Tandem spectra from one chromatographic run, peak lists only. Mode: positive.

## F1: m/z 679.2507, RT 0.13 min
1. mz=337.105 int=50
2. mz=338.108 int=5
3. mz=365.134 int=100
4. mz=366.139 int=23
5. mz=367.150 int=3

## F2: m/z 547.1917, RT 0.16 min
1. mz=233.080 int=12
2. mz=337.102 int=100
3. mz=337.211 int=5
4. mz=338.109 int=16

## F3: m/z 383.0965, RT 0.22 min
1. mz=105.034 int=79
2. mz=149.060 int=100
3. mz=150.061 int=10
4. mz=199.044 int=41
5. mz=200.046 int=9
6. mz=201.045 int=8
7. mz=225.060 int=17
8. mz=226.059 int=7
9. mz=333.246 int=6
10. mz=383.095 int=6

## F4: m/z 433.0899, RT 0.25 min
1. mz=104.991 int=6
2. mz=145.050 int=5
3. mz=155.019 int=6
4. mz=189.016 int=5
5. mz=203.050 int=12
6. mz=267.044 int=73
7. mz=268.057 int=5
8. mz=365.103 int=100
9. mz=366.106 int=14
10. mz=431.254 int=5

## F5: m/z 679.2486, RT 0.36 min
1. mz=243.096 int=2
2. mz=337.103 int=66
3. mz=338.108 int=11
4. mz=339.114 int=3
5. mz=365.135 int=100
6. mz=366.137 int=20

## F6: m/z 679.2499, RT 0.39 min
1. mz=337.103 int=52
2. mz=338.107 int=8
3. mz=365.135 int=100
4. mz=366.137 int=17
5. mz=367.138 int=3

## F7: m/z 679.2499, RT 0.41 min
1. mz=337.104 int=56
2. mz=338.109 int=10
3. mz=365.134 int=100
4. mz=366.138 int=18
5. mz=367.142 int=3

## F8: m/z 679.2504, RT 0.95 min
1. mz=163.079 int=3
2. mz=337.103 int=43
3. mz=338.107 int=7
4. mz=365.135 int=100
5. mz=366.143 int=13
6. mz=367.133 int=5

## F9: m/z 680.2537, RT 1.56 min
1. mz=337.066 int=3
2. mz=337.106 int=39
3. mz=338.107 int=11
4. mz=339.101 int=3
5. mz=365.135 int=100
6. mz=366.138 int=28
7. mz=366.345 int=3
8. mz=380.037 int=2
9. mz=421.024 int=2
10. mz=638.717 int=2

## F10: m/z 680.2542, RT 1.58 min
1. mz=337.103 int=56
2. mz=338.108 int=8
3. mz=339.110 int=4
4. mz=365.135 int=100
5. mz=366.138 int=26
6. mz=367.147 int=5

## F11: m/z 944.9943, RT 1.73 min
1. mz=233.072 int=49
2. mz=237.076 int=38
3. mz=337.107 int=100
4. mz=626.846 int=45
5. mz=674.897 int=41
6. mz=739.906 int=62
7. mz=745.035 int=52
8. mz=816.900 int=43
9. mz=944.992 int=85

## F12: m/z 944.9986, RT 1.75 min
1. mz=223.089 int=20
2. mz=338.126 int=25
3. mz=564.703 int=23
4. mz=602.807 int=31
5. mz=793.646 int=34
6. mz=812.793 int=24
7. mz=828.773 int=20
8. mz=851.651 int=20
9. mz=945.008 int=100

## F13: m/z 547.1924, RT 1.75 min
1. mz=181.083 int=4
2. mz=188.067 int=4
3. mz=207.060 int=4
4. mz=226.919 int=4
5. mz=233.079 int=11
6. mz=299.033 int=4
7. mz=337.105 int=100
8. mz=338.109 int=14
9. mz=445.479 int=3
10. mz=474.777 int=3

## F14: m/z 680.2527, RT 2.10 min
1. mz=165.105 int=2
2. mz=337.104 int=45
3. mz=337.284 int=2
4. mz=338.109 int=11
5. mz=339.111 int=2
6. mz=365.136 int=100
7. mz=366.141 int=26
8. mz=367.139 int=3
9. mz=368.154 int=2

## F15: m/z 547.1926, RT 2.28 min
1. mz=164.918 int=4
2. mz=204.897 int=4
3. mz=233.078 int=16
4. mz=233.123 int=4
5. mz=234.080 int=5
6. mz=337.103 int=100
7. mz=338.107 int=21
8. mz=339.099 int=5
9. mz=344.983 int=4
10. mz=466.410 int=4

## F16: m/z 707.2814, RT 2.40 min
1. mz=105.033 int=12
2. mz=163.072 int=6
3. mz=199.067 int=11
4. mz=337.104 int=16
5. mz=365.132 int=100
6. mz=365.957 int=7
7. mz=366.137 int=16
8. mz=399.988 int=6
9. mz=414.825 int=10
10. mz=458.006 int=7

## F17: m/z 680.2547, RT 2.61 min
1. mz=337.103 int=33
2. mz=338.104 int=8
3. mz=365.135 int=100
4. mz=366.136 int=19

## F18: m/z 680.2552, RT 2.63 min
1. mz=164.918 int=2
2. mz=337.103 int=38
3. mz=338.104 int=17
4. mz=365.134 int=100
5. mz=366.138 int=22

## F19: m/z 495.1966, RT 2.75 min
1. mz=185.086 int=11
2. mz=197.007 int=11
3. mz=197.083 int=16
4. mz=276.076 int=8
5. mz=333.159 int=7
6. mz=337.103 int=100
7. mz=338.107 int=24
8. mz=339.110 int=10
9. mz=355.049 int=11
10. mz=412.832 int=7

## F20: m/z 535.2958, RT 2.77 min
1. mz=127.083 int=8
2. mz=155.085 int=15
3. mz=225.107 int=8
4. mz=252.129 int=18
5. mz=337.103 int=100
6. mz=365.129 int=14
7. mz=368.374 int=6
8. mz=380.232 int=11
9. mz=457.759 int=11
10. mz=535.301 int=7

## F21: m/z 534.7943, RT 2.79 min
1. mz=155.082 int=34
2. mz=197.078 int=9
3. mz=244.128 int=8
4. mz=303.069 int=9
5. mz=337.103 int=100
6. mz=338.110 int=10
7. mz=365.132 int=9
8. mz=434.498 int=9
9. mz=457.759 int=20
10. mz=482.957 int=10

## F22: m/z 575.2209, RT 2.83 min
1. mz=127.052 int=6
2. mz=233.080 int=13
3. mz=261.106 int=26
4. mz=337.106 int=25
5. mz=338.107 int=13
6. mz=363.085 int=6
7. mz=365.134 int=100
8. mz=366.135 int=24
9. mz=395.162 int=6
10. mz=472.944 int=6

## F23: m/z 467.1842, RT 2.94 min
1. mz=175.008 int=7
2. mz=215.023 int=7
3. mz=251.130 int=11
4. mz=267.122 int=7
5. mz=287.121 int=16
6. mz=305.126 int=7
7. mz=323.132 int=11
8. mz=337.102 int=9
9. mz=347.134 int=11
10. mz=467.188 int=100

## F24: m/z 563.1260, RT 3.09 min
1. mz=203.021 int=6
2. mz=251.125 int=100
3. mz=252.130 int=9
4. mz=337.104 int=23
5. mz=365.136 int=8
6. mz=385.087 int=7
7. mz=403.085 int=8
8. mz=445.097 int=5
9. mz=517.121 int=15
10. mz=535.130 int=7

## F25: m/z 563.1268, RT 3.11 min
1. mz=251.125 int=100
2. mz=337.104 int=12
3. mz=338.112 int=5
4. mz=353.092 int=3
5. mz=365.140 int=10
6. mz=366.138 int=6
7. mz=404.097 int=4
8. mz=517.115 int=4
9. mz=517.150 int=4
10. mz=560.278 int=3

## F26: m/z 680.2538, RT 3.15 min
1. mz=337.104 int=39
2. mz=338.108 int=7
3. mz=365.135 int=100
4. mz=366.136 int=18
5. mz=367.142 int=3

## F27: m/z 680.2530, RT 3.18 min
1. mz=337.103 int=51
2. mz=338.103 int=9
3. mz=365.134 int=100
4. mz=366.139 int=21
5. mz=367.141 int=3

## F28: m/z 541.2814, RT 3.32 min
1. mz=181.051 int=13
2. mz=215.022 int=16
3. mz=225.115 int=15
4. mz=329.090 int=19
5. mz=337.109 int=27
6. mz=479.189 int=26
7. mz=523.273 int=40
8. mz=524.283 int=16
9. mz=539.270 int=25
10. mz=541.280 int=100

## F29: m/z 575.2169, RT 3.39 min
1. mz=181.051 int=18
2. mz=261.107 int=39
3. mz=261.142 int=11
4. mz=265.147 int=10
5. mz=287.098 int=11
6. mz=337.101 int=100
7. mz=338.104 int=15
8. mz=365.134 int=81
9. mz=366.135 int=16
10. mz=575.211 int=34

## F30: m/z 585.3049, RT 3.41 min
1. mz=157.099 int=13
2. mz=181.047 int=25
3. mz=181.086 int=14
4. mz=267.154 int=18
5. mz=326.095 int=13
6. mz=337.107 int=49
7. mz=338.112 int=17
8. mz=567.302 int=23
9. mz=568.302 int=17
10. mz=585.310 int=100

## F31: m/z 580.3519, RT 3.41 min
1. mz=167.068 int=11
2. mz=207.100 int=36
3. mz=265.099 int=9
4. mz=265.142 int=68
5. mz=266.144 int=10
6. mz=267.121 int=14
7. mz=267.159 int=46
8. mz=337.103 int=100
9. mz=338.107 int=23
10. mz=365.138 int=19

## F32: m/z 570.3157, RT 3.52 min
1. mz=169.048 int=9
2. mz=181.053 int=8
3. mz=215.019 int=7
4. mz=236.134 int=7
5. mz=243.133 int=7
6. mz=249.112 int=100
7. mz=309.129 int=7
8. mz=324.004 int=7
9. mz=337.103 int=14
10. mz=570.319 int=67

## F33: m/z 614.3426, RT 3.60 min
1. mz=167.070 int=18
2. mz=181.049 int=78
3. mz=182.054 int=26
4. mz=249.117 int=21
5. mz=267.158 int=24
6. mz=268.160 int=28
7. mz=367.205 int=24
8. mz=369.225 int=24
9. mz=417.155 int=17
10. mz=614.341 int=100

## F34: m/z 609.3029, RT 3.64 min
1. mz=267.156 int=100
2. mz=268.157 int=11
3. mz=365.137 int=11

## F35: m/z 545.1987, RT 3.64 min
1. mz=138.060 int=9
2. mz=267.156 int=23
3. mz=302.103 int=9
4. mz=303.114 int=9
5. mz=314.091 int=8
6. mz=329.117 int=11
7. mz=337.103 int=100
8. mz=337.168 int=13
9. mz=426.522 int=10
10. mz=545.201 int=34

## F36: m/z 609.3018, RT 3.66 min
1. mz=181.048 int=3
2. mz=265.141 int=3
3. mz=267.156 int=100
4. mz=268.158 int=11
5. mz=293.136 int=5
6. mz=294.139 int=3
7. mz=295.143 int=2
8. mz=337.103 int=7
9. mz=365.138 int=21
10. mz=366.139 int=7

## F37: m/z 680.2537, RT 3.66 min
1. mz=137.059 int=3
2. mz=181.050 int=7
3. mz=219.100 int=2
4. mz=337.103 int=59
5. mz=338.108 int=8
6. mz=365.135 int=100
7. mz=365.201 int=2
8. mz=366.138 int=23

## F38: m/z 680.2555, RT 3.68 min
1. mz=181.051 int=7
2. mz=337.104 int=38
3. mz=338.105 int=11
4. mz=365.134 int=100
5. mz=365.195 int=3
6. mz=366.141 int=30
7. mz=367.142 int=6

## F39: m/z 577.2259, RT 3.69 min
1. mz=261.113 int=27
2. mz=263.126 int=10
3. mz=265.142 int=20
4. mz=267.121 int=9
5. mz=267.156 int=77
6. mz=337.105 int=90
7. mz=338.100 int=19
8. mz=365.136 int=58
9. mz=366.139 int=37
10. mz=577.223 int=100

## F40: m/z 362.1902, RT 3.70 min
1. mz=105.034 int=67
2. mz=106.039 int=6
3. mz=137.058 int=8
4. mz=151.042 int=6
5. mz=163.074 int=100
6. mz=164.077 int=18
7. mz=181.047 int=12
8. mz=216.112 int=7
9. mz=359.689 int=8
10. mz=362.193 int=12

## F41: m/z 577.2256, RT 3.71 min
1. mz=245.121 int=11
2. mz=261.109 int=42
3. mz=263.124 int=23
4. mz=265.142 int=46
5. mz=267.154 int=35
6. mz=337.103 int=100
7. mz=338.104 int=13
8. mz=365.135 int=64
9. mz=366.140 int=8
10. mz=577.226 int=82

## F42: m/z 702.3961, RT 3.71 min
1. mz=136.092 int=4
2. mz=163.077 int=11
3. mz=164.077 int=4
4. mz=187.109 int=4
5. mz=365.132 int=11
6. mz=372.047 int=4
7. mz=387.098 int=5
8. mz=541.604 int=4
9. mz=567.160 int=5
10. mz=702.396 int=100

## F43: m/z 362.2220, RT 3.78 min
1. mz=105.033 int=62
2. mz=106.037 int=7
3. mz=134.993 int=5
4. mz=137.057 int=7
5. mz=151.072 int=4
6. mz=163.076 int=100
7. mz=164.079 int=8
8. mz=215.020 int=8
9. mz=230.115 int=5
10. mz=263.078 int=4

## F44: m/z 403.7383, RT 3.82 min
1. mz=89.060 int=31
2. mz=105.035 int=30
3. mz=133.084 int=100
4. mz=144.075 int=28
5. mz=177.112 int=42
6. mz=240.112 int=58
7. mz=272.155 int=28
8. mz=277.094 int=34
9. mz=287.147 int=39
10. mz=381.198 int=42

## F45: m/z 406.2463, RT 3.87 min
1. mz=171.130 int=5
2. mz=223.086 int=6
3. mz=239.145 int=6
4. mz=251.084 int=5
5. mz=272.148 int=100
6. mz=273.153 int=28
7. mz=275.119 int=5
8. mz=286.090 int=5
9. mz=388.204 int=5
10. mz=404.190 int=8

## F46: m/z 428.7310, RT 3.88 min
1. mz=130.092 int=19
2. mz=131.072 int=20
3. mz=173.083 int=26
4. mz=223.143 int=19
5. mz=261.132 int=32
6. mz=299.102 int=23
7. mz=300.124 int=26
8. mz=311.111 int=23
9. mz=356.976 int=21
10. mz=428.730 int=100

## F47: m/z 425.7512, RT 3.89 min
1. mz=89.060 int=100
2. mz=133.085 int=89
3. mz=167.070 int=98
4. mz=177.108 int=45
5. mz=191.070 int=46
6. mz=193.084 int=52
7. mz=225.145 int=94
8. mz=283.177 int=49
9. mz=314.095 int=44
10. mz=423.196 int=47

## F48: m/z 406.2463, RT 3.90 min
1. mz=105.032 int=19
2. mz=110.071 int=12
3. mz=181.045 int=17
4. mz=191.018 int=12
5. mz=229.078 int=13
6. mz=236.079 int=14
7. mz=258.089 int=12
8. mz=272.148 int=100
9. mz=273.151 int=49
10. mz=333.102 int=12

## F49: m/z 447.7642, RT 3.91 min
1. mz=89.060 int=25
2. mz=133.086 int=100
3. mz=177.110 int=47
4. mz=221.136 int=14
5. mz=234.084 int=12
6. mz=263.080 int=13
7. mz=265.159 int=11
8. mz=283.174 int=21
9. mz=345.157 int=11
10. mz=351.669 int=10

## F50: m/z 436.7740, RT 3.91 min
1. mz=133.085 int=100
2. mz=177.111 int=33
3. mz=211.095 int=23
4. mz=221.139 int=14
5. mz=247.096 int=16
6. mz=263.082 int=14
7. mz=283.174 int=24
8. mz=399.183 int=18
9. mz=400.189 int=27
10. mz=435.236 int=30

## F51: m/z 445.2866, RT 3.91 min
1. mz=89.063 int=25
2. mz=131.070 int=26
3. mz=133.087 int=91
4. mz=144.080 int=30
5. mz=177.113 int=100
6. mz=221.139 int=58
7. mz=233.077 int=18
8. mz=245.067 int=29
9. mz=263.077 int=41
10. mz=309.188 int=24

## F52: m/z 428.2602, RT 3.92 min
1. mz=133.087 int=31
2. mz=149.062 int=13
3. mz=211.083 int=14
4. mz=227.056 int=23
5. mz=229.090 int=20
6. mz=232.068 int=45
7. mz=233.076 int=16
8. mz=234.085 int=15
9. mz=245.075 int=25
10. mz=263.079 int=100

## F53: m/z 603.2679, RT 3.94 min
1. mz=227.058 int=12
2. mz=245.069 int=30
3. mz=246.071 int=6
4. mz=263.080 int=77
5. mz=264.086 int=8
6. mz=281.090 int=8
7. mz=337.104 int=5
8. mz=415.162 int=100
9. mz=416.166 int=19
10. mz=433.173 int=8

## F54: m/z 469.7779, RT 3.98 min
1. mz=89.063 int=65
2. mz=102.066 int=52
3. mz=133.087 int=94
4. mz=144.077 int=60
5. mz=177.116 int=55
6. mz=221.138 int=54
7. mz=261.111 int=94
8. mz=263.082 int=49
9. mz=283.171 int=44
10. mz=467.262 int=100

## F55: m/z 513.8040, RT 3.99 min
1. mz=133.088 int=100
2. mz=149.066 int=18
3. mz=177.115 int=23
4. mz=181.053 int=22
5. mz=281.086 int=15
6. mz=283.170 int=20
7. mz=311.191 int=16
8. mz=337.105 int=20
9. mz=338.033 int=15
10. mz=511.221 int=14

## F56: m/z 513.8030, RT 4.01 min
1. mz=89.061 int=91
2. mz=133.084 int=100
3. mz=177.113 int=63
4. mz=189.104 int=26
5. mz=221.134 int=37
6. mz=233.079 int=54
7. mz=283.175 int=28
8. mz=285.065 int=39
9. mz=303.066 int=35
10. mz=307.152 int=26

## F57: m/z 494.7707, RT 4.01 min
1. mz=107.050 int=17
2. mz=133.085 int=30
3. mz=177.113 int=11
4. mz=233.079 int=15
5. mz=267.052 int=27
6. mz=281.130 int=13
7. mz=285.062 int=39
8. mz=301.092 int=16
9. mz=492.266 int=13
10. mz=494.770 int=100

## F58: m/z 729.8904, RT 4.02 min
1. mz=233.074 int=14
2. mz=292.129 int=39
3. mz=337.102 int=12
4. mz=421.171 int=20
5. mz=519.804 int=8
6. mz=520.315 int=8
7. mz=584.344 int=9
8. mz=617.288 int=8
9. mz=648.351 int=8
10. mz=729.892 int=100

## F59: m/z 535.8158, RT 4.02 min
1. mz=133.084 int=47
2. mz=144.074 int=58
3. mz=177.112 int=47
4. mz=233.078 int=83
5. mz=283.172 int=86
6. mz=323.148 int=67
7. mz=325.200 int=100
8. mz=337.100 int=71
9. mz=347.007 int=73
10. mz=365.022 int=86

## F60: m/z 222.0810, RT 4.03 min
1. mz=105.034 int=68
2. mz=106.037 int=6
3. mz=163.024 int=8
4. mz=165.020 int=6
5. mz=165.061 int=7
6. mz=181.034 int=19
7. mz=183.030 int=11
8. mz=199.045 int=100
9. mz=200.046 int=23
10. mz=201.041 int=22

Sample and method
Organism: Homo sapiens
Instrument: maXis
Study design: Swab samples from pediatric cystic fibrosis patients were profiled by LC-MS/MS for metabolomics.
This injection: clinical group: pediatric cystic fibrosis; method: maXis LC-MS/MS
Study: Pediatric CF samples
